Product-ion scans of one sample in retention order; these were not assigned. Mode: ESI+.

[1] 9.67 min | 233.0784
#m/z,Height
196.1626,13.2
233.0749,100.0

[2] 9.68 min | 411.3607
#m/z,Height
143.0794,64.3
157.1099,80.3
175.1148,98.2
199.1517,92.9
223.1373,100.0
253.2043,87.5
257.2114,85.7
271.2094,58.9
371.0503,82.2
409.1311,69.6

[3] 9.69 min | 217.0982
#m/z,Height
177.0794,100.0

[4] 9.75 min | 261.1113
#m/z,Height
87.8080,4.2
261.1100,100.0

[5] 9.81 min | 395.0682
#m/z,Height
80.9442,9.2
105.0718,16.0
185.1183,11.4
195.1286,12.9
233.0770,11.7
337.0996,100.0
338.1096,29.9
342.2540,8.5
393.2213,17.0
393.2810,9.5

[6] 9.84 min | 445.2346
#m/z,Height
132.0959,23.8
163.0797,21.8
189.0632,20.9
259.0361,31.0
291.0548,27.2
303.2177,28.5
315.0962,39.3
337.0986,23.4
389.1670,52.7
443.3232,100.0

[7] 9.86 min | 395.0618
#m/z,Height
125.1333,8.4
158.1118,10.6
195.1254,17.7
264.1595,9.9
337.1011,100.0
338.1162,9.5
349.1768,9.3
349.2204,9.7
377.3170,8.4
393.3068,8.4

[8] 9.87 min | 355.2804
#m/z,Height
118.0884,9.4
170.9932,4.5
204.0511,7.4
222.0568,6.4
279.2028,5.2
299.1884,10.5
309.2275,6.1
352.9094,5.2
353.1495,7.4
355.2830,100.0

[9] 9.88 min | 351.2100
#m/z,Height
151.1008,22.3
246.0449,27.3
349.0902,15.0
349.1941,51.6
349.2493,19.6
351.2098,100.0

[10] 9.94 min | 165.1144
#m/z,Height
107.0661,6.1
124.0868,9.5
124.1610,2.2
125.0845,4.3
147.0909,7.0
165.1158,100.0

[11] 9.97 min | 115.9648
#m/z,Height
92.9497,24.8
115.9642,100.0

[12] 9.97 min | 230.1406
#m/z,Height
84.9382,7.4
95.0842,7.3
97.9684,6.1
132.9294,7.2
148.0682,4.9
154.9013,9.3
156.8822,7.0
208.8893,7.3
215.0251,5.7
230.1391,100.0

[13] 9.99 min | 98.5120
#m/z,Height
87.0074,100.0
88.0031,33.3

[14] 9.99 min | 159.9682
#m/z,Height
103.0688,11.7
105.0110,18.7
105.0355,20.4
115.9672,18.3
135.9674,13.1
141.9602,26.7
142.9296,12.2
149.9890,13.6
150.9405,15.7
159.9690,100.0

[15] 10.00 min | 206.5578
#m/z,Height
105.0138,21.9
105.0323,100.0
125.9878,13.7
159.9730,16.8
160.9283,12.6
160.9871,16.6
161.9975,14.6
165.1136,11.9
176.9940,11.7
200.9886,15.5

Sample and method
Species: Homo sapiens
Acquired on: maXis
Sample: extract: 80% methanol; method: reverse phase C18, positive ESI, maXis II; material: skin swab; treatment: decomposition of donor body outdoors; clinical group: deceased
Project: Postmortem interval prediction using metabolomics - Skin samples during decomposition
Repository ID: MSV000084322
